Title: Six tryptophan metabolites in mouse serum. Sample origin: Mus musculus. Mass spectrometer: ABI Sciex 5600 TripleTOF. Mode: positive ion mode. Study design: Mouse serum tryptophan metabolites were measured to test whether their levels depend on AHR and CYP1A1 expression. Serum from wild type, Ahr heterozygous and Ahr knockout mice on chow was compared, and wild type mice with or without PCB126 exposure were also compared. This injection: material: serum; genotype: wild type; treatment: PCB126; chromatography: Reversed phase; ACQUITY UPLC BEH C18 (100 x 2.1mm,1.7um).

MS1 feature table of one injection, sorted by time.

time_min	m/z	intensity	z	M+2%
0.20	286.1387	1.2e2	-	-
0.24	193.9247	1.6e2	-	-
0.28	296.8629	2.4e2	-	-
0.28	293.8571	2.3e2	-	-
0.28	169.0464	1.2e2	-	-
0.28	123.0436	8.5e1	-	-
0.28	476.2906	8.4e1	-	-
0.28	139.1114	8.2e1	-	-
0.28	269.2101	8.1e1	-	-
0.32	322.8704	3.1e2	-	-
0.32	533.3282	2.5e2	-	-
0.32	279.0928	2.3e2	-	-
0.32	355.0718	2.1e2	-	-
0.32	315.1420	1.4e2	-	-
0.32	591.3767	1.2e2	-	-
0.32	128.0188	1.1e2	-	-
0.32	390.2561	9.6e1	-	-
0.32	196.9146	7.5e1	-	-
0.32	109.1010	7.2e1	-	-
0.36	290.8903	6.9e1	-	-
0.40	284.8362	8.0e1	-	-
0.40	144.9841	6.1e1	-	-
0.44	331.8143	1.1e2	-	-
0.48	519.1402	1.3e2	-	-
0.48	388.2391	1.1e2	-	-
0.48	443.2616	1.1e2	-	-
0.48	256.8908	7.1e1	-	-
0.52	161.9700	2.7e2	-	-
0.52	468.3255	2.6e2	-	-
0.52	344.1796	2.5e2	-	-
0.52	234.9437	2.5e2	-	-
0.52	276.8571	1.8e2	-	-
0.52	402.2160	1.4e2	-	-
0.52	313.1406	1.4e2	-	-
0.52	526.3646	1.4e2	-	-
0.52	338.2225	1.3e2	-	-
0.52	158.1532	1.2e2	-	-
0.52	177.0904	1.1e2	-	-
0.52	129.0518	1.1e2	-	-
0.52	392.8146	1.1e2	-	-
